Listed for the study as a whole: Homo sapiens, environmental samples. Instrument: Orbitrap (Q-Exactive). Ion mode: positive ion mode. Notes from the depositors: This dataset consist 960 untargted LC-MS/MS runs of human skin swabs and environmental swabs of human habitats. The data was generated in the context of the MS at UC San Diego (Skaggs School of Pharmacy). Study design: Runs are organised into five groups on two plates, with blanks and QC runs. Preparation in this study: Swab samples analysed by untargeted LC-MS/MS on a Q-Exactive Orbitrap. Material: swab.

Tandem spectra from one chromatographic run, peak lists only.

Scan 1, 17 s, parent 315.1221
105.035 2319
140.178 179
149.060 10000
150.065 1090
199.854 193
248.864 188
289.855 206

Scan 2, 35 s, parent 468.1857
103.056 270
120.081 10000
121.084 1066
123.045 103
131.051 316
149.062 407
157.051 123
166.086 8140
167.090 894

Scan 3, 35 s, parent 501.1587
120.075 109
120.081 687
137.061 98
140.069 112
149.806 104
162.034 91
166.086 779
206.057 195
207.063 258
216.191 112
231.134 107
238.020 116
273.051 102
279.015 103
317.084 1821
318.093 422
369.119 185
369.955 108
385.269 122
501.157 10000

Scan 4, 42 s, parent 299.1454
81.071 150
85.030 172
86.098 150
87.045 181
95.050 133
99.045 204
109.066 398
120.082 144
127.077 166
139.040 134
151.041 579
167.073 394
169.049 1006
173.014 148
181.052 611
187.110 170
191.025 180
201.046 154
241.108 478
255.056 146
281.141 199
299.146 10000

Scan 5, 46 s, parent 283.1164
81.071 417
85.030 363
89.060 2399
95.050 282
95.087 352
97.066 383
99.045 573
104.072 307
109.066 285
121.030 712
125.062 283
133.088 1407
137.061 361
152.059 1062
163.076 281
167.072 398
187.030 700
239.149 2372
253.088 323
265.109 286
267.123 354
283.115 10000

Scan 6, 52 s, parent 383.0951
85.030 149
87.073 118
97.010 119
110.072 129
120.082 150
127.040 188
140.069 229
184.076 495
185.045 1639
221.042 1220
252.077 590
383.094 10000

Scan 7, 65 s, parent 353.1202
103.040 179
114.092 284
118.089 134
120.082 156
123.046 148
136.077 134
181.053 155
213.045 251
241.039 150
241.147 139
304.190 166
353.120 10000

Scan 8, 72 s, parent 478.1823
82.971 177
113.073 1116
114.056 185
115.088 678
116.072 205
123.045 208
139.040 253
151.041 735
159.076 10000
160.082 934
176.103 8110
177.108 312
181.808 166
188.073 179
303.086 1379

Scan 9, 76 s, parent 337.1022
97.030 424
109.066 408
116.072 356
145.038 405
145.893 383
149.119 331
172.182 422
181.085 710
182.084 379
184.170 10000
185.174 553

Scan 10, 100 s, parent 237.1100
89.060 852
95.051 1333
99.046 1357
102.093 667
105.035 685
107.086 794
109.065 1104
117.091 790
121.066 623
123.082 614
135.080 837
139.040 606
149.098 684
161.096 884
163.075 1240
177.093 687
179.109 717
193.049 783
193.088 782
219.105 662
221.120 1190
237.110 10000

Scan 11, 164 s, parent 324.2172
76.040 9551
81.070 6528
83.086 3093
85.065 5122
93.070 5527
95.050 3330
95.086 6899
99.045 5151
107.086 5283
109.065 4465
109.101 4192
111.081 5493
119.086 4214
121.101 5859
123.081 4666
125.096 3186
133.101 5562
135.117 3018
137.096 3804
147.117 4331
181.050 3210
249.185 10000

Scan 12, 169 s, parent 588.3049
167.070 134
181.052 117
242.106 184
244.124 104
256.122 222
294.174 152
310.168 110
312.184 123
336.184 473
338.200 503
339.204 106
354.195 1249
355.198 274
356.210 380
382.189 146
399.187 205
400.200 10000
401.203 2344
402.207 260

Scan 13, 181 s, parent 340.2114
76.040 2710
81.070 1672
93.070 1693
95.086 2544
97.065 1180
99.044 1614
107.087 1863
109.065 1572
111.081 4719
119.086 1310
121.101 1443
123.081 1986
125.096 4082
137.096 1175
147.117 1245
189.115 1443
247.169 1777
249.185 2412
265.179 1271
267.196 1183
324.217 2610
340.210 10000

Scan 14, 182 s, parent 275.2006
81.070 3867
93.070 5020
95.086 5117
99.044 4377
105.070 3269
107.086 5820
109.065 3704
109.101 7930
119.086 4849
121.103 4292
123.081 7090
125.060 6138
125.098 3528
133.101 5410
135.080 6270
135.119 4702
137.096 3440
147.117 6196
149.096 10000
157.101 3169
159.119 3108
189.127 3118

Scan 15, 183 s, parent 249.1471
81.070 1183
85.065 1355
93.070 1288
95.086 1227
99.044 1591
105.070 972
107.086 1146
109.065 1323
119.086 1064
121.101 935
123.081 1373
131.085 1527
133.101 1089
145.101 1866
159.080 1418
171.119 1125
173.096 1239
175.112 1021
191.109 1970
231.138 1174
233.153 1151
249.150 10000

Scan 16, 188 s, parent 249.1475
81.070 1434
85.065 1439
93.070 1768
95.086 1202
99.044 1525
105.070 1344
107.086 1550
109.066 1907
109.102 1022
119.086 1057
123.081 1595
131.087 1531
133.101 1654
135.082 1019
145.101 1609
147.117 1338
171.117 1029
173.096 982
189.130 1444
191.106 1600
231.138 1032
249.150 10000

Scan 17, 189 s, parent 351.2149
76.040 5906
81.070 6616
93.070 8428
95.050 5025
95.086 7293
99.044 7838
107.086 7289
109.065 7336
111.082 6033
119.086 4672
121.101 6765
123.080 5338
125.096 6033
133.103 5753
135.117 5095
145.103 4582
147.117 4338
149.096 4880
251.129 4964
277.216 10000
293.177 7154
333.211 7129

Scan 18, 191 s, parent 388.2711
76.040 8330
81.071 6216
93.070 6562
95.050 4268
95.086 8159
99.044 10000
105.070 4260
107.087 8711
109.066 5337
119.086 4382
121.101 8037
123.081 4282
125.098 7192
133.103 5762
135.117 5547
147.117 5044
149.135 4363
163.112 4722
183.102 4260
277.216 6792
307.190 4924
352.248 5195

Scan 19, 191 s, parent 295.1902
76.040 6274
81.070 7318
93.070 5048
95.086 7834
99.045 6745
107.086 6212
109.065 8199
111.081 6751
123.081 5348
125.096 8092
127.076 5042
133.065 6498
133.101 5205
135.081 5373
153.091 6801
167.107 5550
209.120 6756
211.075 10000
237.091 5025
277.184 4983
279.142 6111
295.194 5847

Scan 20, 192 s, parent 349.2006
85.065 574
93.070 751
95.049 551
95.086 565
99.044 1399
107.086 833
109.065 1026
111.081 531
119.086 516
121.103 524
123.081 605
125.096 640
133.101 497
135.080 634
145.101 591
149.096 544
153.091 545
165.091 556
167.072 588
183.104 668
333.211 596
349.198 10000

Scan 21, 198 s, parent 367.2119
81.071 1134
93.070 2241
95.050 1821
95.086 1703
97.065 1317
99.044 10000
105.070 1078
107.049 1135
107.086 1865
109.065 3757
111.081 1125
119.086 1360
123.081 2642
125.060 2023
125.096 1326
135.080 1078
137.096 2067
165.091 4075
183.102 1838
315.086 1152
349.199 1539
367.209 9365

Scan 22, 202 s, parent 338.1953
81.070 471
93.070 491
95.050 480
95.086 684
99.044 629
107.086 602
109.065 746
111.081 376
123.081 728
125.098 505
127.076 384
127.112 479
135.081 381
145.101 417
151.076 378
153.093 496
165.091 397
238.105 372
263.166 426
265.177 519
303.200 375
338.194 10000

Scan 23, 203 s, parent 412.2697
81.071 354
83.050 336
93.070 425
95.050 427
95.086 513
99.044 765
107.086 674
109.065 465
119.086 351
123.081 641
125.098 764
127.076 433
127.112 400
133.101 392
135.080 373
143.107 540
149.096 375
153.091 443
211.136 447
337.234 522
367.178 505
412.267 10000

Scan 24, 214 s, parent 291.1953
81.070 6477
93.071 6532
95.087 7376
99.046 7479
99.081 8379
105.070 5680
107.086 8304
109.065 7706
109.103 5532
119.086 7404
123.081 8826
125.096 6144
127.112 5673
133.101 5721
135.081 6662
137.096 5474
145.101 5855
149.096 9279
163.112 6848
251.161 10000
275.205 6277
291.199 7720

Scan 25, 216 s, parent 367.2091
81.070 6333
93.071 6152
95.051 4727
95.086 5745
97.066 4642
99.044 10000
101.060 7801
105.071 4539
107.086 6511
109.065 6652
111.081 4365
119.086 4500
121.101 4933
123.082 5816
125.096 5571
133.101 4383
145.101 4504
147.117 4770
149.096 4702
165.091 4316
183.101 4330
337.107 5096

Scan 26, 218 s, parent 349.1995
81.070 329
93.070 418
95.086 309
99.044 682
101.061 413
107.086 457
109.065 378
121.101 305
123.081 384
125.098 412
135.080 317
147.117 296
149.096 387
165.091 298
175.073 526
183.102 455
190.096 312
209.117 338
293.174 398
315.194 305
333.205 583
349.198 10000

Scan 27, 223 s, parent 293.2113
81.070 5412
93.070 7242
95.086 8722
99.045 7902
99.081 6691
107.086 10000
109.065 6541
109.101 6015
119.086 6613
121.101 6897
123.080 7794
125.096 6582
127.075 6696
127.112 6253
133.101 5789
147.117 6098
149.096 7665
151.112 5464
159.117 5335
209.117 5608
277.184 5500
293.215 5871

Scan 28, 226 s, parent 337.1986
81.071 674
93.070 549
95.049 448
95.086 956
99.044 756
105.034 436
105.070 513
107.086 1201
109.065 710
109.102 442
111.081 436
121.101 614
123.080 629
125.096 769
133.102 456
135.080 638
149.098 555
167.107 808
250.144 467
307.095 456
319.193 479
337.198 10000

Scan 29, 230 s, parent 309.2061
76.040 4663
81.070 5303
93.070 6626
95.086 6851
99.044 8140
99.081 5747
105.070 4346
107.086 7939
109.065 5298
109.101 6689
119.086 4778
121.101 5679
123.081 6938
125.096 8364
127.112 5464
133.101 4783
149.096 6177
151.112 6099
163.112 4861
273.189 4441
291.200 8506
309.209 10000

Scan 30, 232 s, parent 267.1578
81.070 1388
85.065 801
93.070 1015
95.086 1611
97.066 740
99.044 1235
99.081 729
107.086 1260
109.065 767
109.101 1241
111.082 765
119.087 737
121.101 998
123.081 950
125.096 787
133.101 900
147.117 796
149.096 735
209.117 1257
231.138 844
249.148 946
267.156 10000

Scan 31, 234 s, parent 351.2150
81.070 8058
85.065 5546
93.071 9302
95.086 9583
99.044 10000
105.071 5201
107.086 9173
109.066 6846
109.101 5124
111.081 6276
119.086 6027
121.101 7083
123.081 9262
125.096 8804
133.101 6545
135.081 5498
145.101 5317
149.098 5795
163.112 5285
165.091 5867
209.120 5899
333.211 6625

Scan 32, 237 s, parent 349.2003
81.070 1953
85.066 1613
93.070 2139
95.051 1443
95.086 1974
99.044 3103
105.070 1238
107.086 2556
109.065 2489
109.101 1455
111.081 1398
119.086 1316
121.101 1505
123.082 1896
125.098 1965
133.101 1262
135.082 2008
137.096 1226
145.101 1202
163.114 1172
165.091 1357
349.199 10000

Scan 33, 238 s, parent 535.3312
81.070 367
93.070 319
95.086 378
97.101 320
99.044 399
107.086 546
109.065 403
119.085 365
123.081 398
125.096 715
133.101 321
137.060 489
149.096 308
227.127 334
251.125 387
309.167 645
335.186 414
379.209 421
419.243 563
477.285 518
517.322 402
535.329 10000

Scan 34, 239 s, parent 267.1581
81.070 3457
85.065 3044
93.070 2969
95.050 2214
95.086 4585
99.044 4170
99.081 2830
107.086 3459
109.029 2781
109.065 2573
109.101 3047
111.081 2336
119.086 2498
121.101 2925
123.081 2771
125.096 2830
133.103 2488
149.098 2333
209.117 4004
231.138 2712
249.148 3630
267.157 10000

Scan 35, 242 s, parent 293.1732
81.070 4514
93.070 5889
95.050 3242
95.086 5962
99.044 5176
99.081 4756
105.070 3726
107.086 6396
109.065 3765
109.101 3745
111.081 3555
119.086 4717
121.101 4246
123.081 5415
125.098 3242
127.112 3955
133.101 3643
135.080 3938
147.117 4089
149.096 5176
151.112 3662
293.178 10000

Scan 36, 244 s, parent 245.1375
76.041 724
79.055 1074
81.070 1162
83.087 2200
93.070 1060
95.087 594
97.066 636
97.102 7798
98.105 657
107.086 2205
109.102 955
115.077 1626
121.102 709
124.087 5068
125.096 10000
126.100 957
135.081 1219
153.091 1449
171.104 1642
189.112 7690
190.118 1097
227.127 1531

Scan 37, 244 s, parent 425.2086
81.070 6357
83.050 6090
93.070 5186
95.050 5128
95.086 9165
99.044 9147
101.060 10000
107.086 7616
109.065 6334
109.101 7448
111.081 5763
119.087 5432
123.081 8440
125.096 9368
127.112 4959
133.103 5171
135.082 4553
137.096 4956
149.096 4507
211.097 8324
267.125 5067
384.204 6056

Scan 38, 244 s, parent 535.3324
81.071 392
93.071 467
95.049 419
95.086 490
99.044 403
107.086 615
109.065 448
109.101 387
111.081 450
123.081 507
125.096 881
133.101 397
135.080 395
137.060 552
151.075 395
153.091 409
251.124 406
335.182 738
401.218 397
419.244 545
477.283 559
535.328 10000

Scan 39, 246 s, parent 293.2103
81.070 4849
93.070 5221
95.050 7207
95.086 5345
99.044 3894
99.081 4511
105.070 3594
107.086 6610
109.101 4616
119.087 4143
121.101 3988
123.081 4814
125.098 3730
127.113 4290
133.101 3706
147.117 3900
149.096 4806
151.112 10000
163.112 4085
209.117 5392
275.205 4752
277.220 3443

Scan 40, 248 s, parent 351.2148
76.040 446
79.055 327
81.070 646
85.065 623
93.070 596
95.086 595
99.044 466
99.081 351
107.086 505
109.101 428
119.086 416
121.101 337
123.081 349
125.098 398
133.101 468
135.080 328
149.098 344
151.112 397
159.119 386
277.216 428
333.211 375
351.214 10000

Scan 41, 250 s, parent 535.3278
93.070 498
95.050 497
95.086 575
99.044 506
107.086 706
109.065 549
109.102 495
111.081 425
123.081 437
125.096 891
137.059 505
149.096 406
165.091 452
227.126 510
309.169 428
333.205 423
335.182 803
393.226 489
419.242 637
477.282 834
517.320 452
535.328 10000

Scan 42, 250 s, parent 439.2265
79.055 4992
81.071 5594
83.086 5191
93.071 6991
95.050 7411
95.086 8687
97.065 4526
99.044 7793
107.086 8317
109.065 5711
109.102 5357
111.082 5773
121.101 7062
123.081 5050
125.096 10000
135.117 4788
149.096 7735
163.112 6613
167.109 4543
189.115 4439
213.112 7078
227.127 9451

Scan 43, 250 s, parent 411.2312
81.070 1086
93.070 1398
95.050 1107
95.086 1393
97.065 820
99.045 1520
107.086 1514
109.065 1223
109.101 1261
121.103 831
123.081 1274
125.098 1844
127.113 908
133.101 1028
135.081 782
149.096 985
153.091 891
163.114 795
183.102 862
195.102 955
240.159 1707
411.235 10000

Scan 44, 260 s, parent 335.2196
81.070 7938
85.065 5646
93.070 7253
95.051 5632
95.086 10000
99.044 5764
105.071 4748
107.086 9936
109.065 5681
109.101 5010
111.081 4701
119.086 6347
121.101 6469
123.081 7654
125.096 8159
127.075 5578
133.101 5049
135.117 4787
147.117 4890
149.096 5073
151.112 5152
317.215 7218

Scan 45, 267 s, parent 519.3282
81.070 861
93.070 916
95.049 662
95.086 1208
97.065 663
99.044 767
107.086 1111
109.065 684
109.101 954
111.081 637
121.101 802
123.081 724
125.096 1464
133.101 688
135.080 682
137.096 664
145.101 704
149.096 981
153.091 648
163.112 690
461.293 726
519.336 10000

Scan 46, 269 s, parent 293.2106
81.070 6904
93.070 7607
95.086 9443
99.044 5073
99.082 4902
107.086 9609
109.065 4458
109.103 5542
119.086 4612
121.101 8833
123.080 7832
125.096 8618
133.101 5234
135.119 6226
137.096 4021
149.096 3904
149.134 4336
151.112 5396
177.164 10000
275.205 5405
277.221 5449
293.215 6694

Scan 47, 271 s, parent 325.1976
76.040 4958
81.070 8960
85.065 6167
93.070 6523
95.086 10000
99.044 5146
99.082 6875
107.086 9355
109.065 4395
109.102 6382
119.086 5200
121.101 6523
123.081 7808
125.096 5459
133.103 4290
135.117 4329
137.096 6797
147.117 5483
191.107 4431
209.117 4224
289.180 5532
291.195 6411

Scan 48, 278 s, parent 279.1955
81.070 7983
93.070 6372
95.086 10000
97.066 3286
99.082 3967
105.071 3535
107.086 6226
109.065 4897
109.101 7427
111.117 5615
119.087 3357
121.103 6040
125.060 8926
127.112 5415
133.065 3640
133.101 3608
135.117 5601
149.023 5264
149.134 3826
151.114 3386
165.091 4062
279.199 8965

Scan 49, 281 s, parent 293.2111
81.070 6484
83.086 4167
93.070 6655
95.050 6016
95.086 7529
99.081 6157
105.070 4626
107.086 7319
109.102 4434
119.086 4155
121.101 5186
123.081 4658
125.096 5571
133.101 6162
135.117 4001
137.096 4680
149.096 4751
151.112 10000
163.112 5840
177.127 4180
275.200 6406
277.220 4875

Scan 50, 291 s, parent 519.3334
79.055 591
81.070 1052
93.070 834
95.050 674
95.086 1086
97.102 619
107.086 1185
109.065 621
109.101 939
119.086 735
121.101 760
123.081 763
125.096 1305
133.101 552
135.080 516
137.060 522
137.096 542
145.101 532
149.096 711
163.075 517
184.073 521
519.333 10000

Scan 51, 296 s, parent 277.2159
79.055 4747
81.070 8115
91.055 3491
93.070 10000
95.086 8238
99.081 2674
105.070 4091
107.086 8667
109.065 2365
109.101 5301
111.081 2349
119.086 3833
121.101 7038
133.101 4114
135.117 6742
147.117 3345
149.023 2835
149.132 4252
151.112 3018
161.133 2806
181.122 3917
259.209 2944

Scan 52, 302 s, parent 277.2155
79.055 2976
81.070 8535
91.056 3906
93.070 8491
95.086 10000
99.045 4187
99.081 2913
105.071 5054
107.086 6133
109.065 3650
109.103 5771
119.086 4504
121.101 6641
133.101 5278
135.117 5029
141.091 3245
145.101 3157
147.117 4404
149.023 5059
149.132 3413
151.112 4160
203.179 3530

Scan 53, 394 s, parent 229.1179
95.087 793
106.042 2101
110.073 1285
122.073 1361
134.073 1328
136.089 822
146.073 775
147.068 6016
147.081 1741
148.075 900
148.089 2324
149.082 1907
151.100 832
161.085 1251
163.100 1195
173.084 833
187.098 4421
188.094 3127
188.108 10000
189.114 2073
190.111 1279
202.112 928

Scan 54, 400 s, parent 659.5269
81.071 632
83.087 629
85.077 568
85.102 960
87.045 561
89.061 2942
95.087 947
115.076 739
117.092 977
118.096 475
133.087 1086
142.037 418
203.941 396
381.306 825
405.943 490
502.405 497
577.528 628
659.524 10000

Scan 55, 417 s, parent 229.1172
81.046 804
106.042 1868
110.073 1053
120.057 817
122.073 1221
130.968 1085
134.073 829
136.089 900
147.068 5161
147.081 1859
148.075 845
148.089 2561
149.072 809
149.084 1729
161.085 1194
163.100 1203
187.098 4214
188.094 2203
188.108 10000
189.114 2834
190.110 1274
211.126 1381

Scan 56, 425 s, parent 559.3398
95.050 738
112.088 156
117.092 186
127.021 830
128.925 562
149.098 562
151.113 149
181.070 163
183.086 365
188.979 413
204.954 1219
222.965 7168
223.971 543
224.964 477
261.020 450
278.999 544
279.027 10000
280.030 1345
281.028 641
335.089 1611
336.095 263
447.354 229

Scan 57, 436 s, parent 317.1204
80.948 1832
82.946 960
87.093 193
89.101 164
90.978 699
95.062 295
95.068 166
97.077 172
112.088 301
113.061 220
149.061 210
177.015 195
185.096 227
301.182 211
317.120 10000

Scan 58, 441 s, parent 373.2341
85.077 299
90.933 267
90.977 6934
112.896 242
257.154 277
288.931 299
307.979 279
327.193 610
327.227 10000
328.236 2622
350.059 292
373.237 2181

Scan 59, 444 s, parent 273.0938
97.066 199
97.077 259
109.077 262
110.072 323
112.089 514
122.073 235
123.081 220
124.088 238
136.088 285
149.083 303
150.104 702
151.099 213
163.100 249
165.010 556
167.008 217
174.011 568
175.100 198
189.116 228
201.165 304
232.071 281
233.079 560
273.094 10000

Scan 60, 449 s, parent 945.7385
95.087 1225
97.066 789
181.049 1017
207.102 2170
405.230 1046
449.294 1026
461.366 1046
477.361 1144
501.363 3135
560.383 975
573.384 1187
643.469 2756
644.471 1149
661.468 6914
662.482 2546
673.476 932
742.617 1137
797.600 2495
798.597 812
815.600 10000
816.599 5312
945.735 7646

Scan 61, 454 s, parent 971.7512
81.071 1633
83.086 1121
95.087 1995
207.099 3459
305.138 1375
337.242 1975
377.162 1932
405.232 2096
487.385 1941
503.381 1827
527.368 3984
599.407 2045
669.490 2817
670.490 2037
687.481 10000
688.483 3787
699.500 2244
823.620 2847
824.625 1598
841.619 7607
842.616 6616
971.753 6992

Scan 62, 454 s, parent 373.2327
87.047 260
90.977 7534
112.088 389
297.109 290
327.193 772
327.227 10000
328.231 2454
373.236 2700

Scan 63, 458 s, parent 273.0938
83.061 258
95.062 292
97.077 336
109.077 650
110.073 774
111.093 279
112.088 602
124.088 613
136.088 318
149.084 283
150.105 872
151.099 289
162.104 260
163.100 700
165.010 662
174.011 976
175.100 262
189.116 310
190.110 285
204.127 353
229.124 280
273.094 10000

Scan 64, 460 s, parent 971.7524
83.086 1459
93.071 1288
95.087 1299
121.102 1353
207.102 4727
305.140 1212
319.230 3176
337.239 1564
389.236 1422
527.372 5693
528.382 2571
669.488 3633
687.480 8862
688.483 5215
699.489 1486
711.498 1281
768.631 1154
823.621 2876
824.629 1486
841.613 10000
842.622 5361
971.751 9531

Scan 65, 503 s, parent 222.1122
84.961 436
91.055 548
113.964 3022
119.049 2122
123.081 459
131.976 605
132.960 1014
137.966 1987
141.959 2365
155.975 10000
156.982 3452
159.947 660
159.969 3303
161.098 444
165.056 505
174.995 1316
177.956 5225
178.123 2047
184.075 480
200.019 522
200.972 9150
222.116 6147
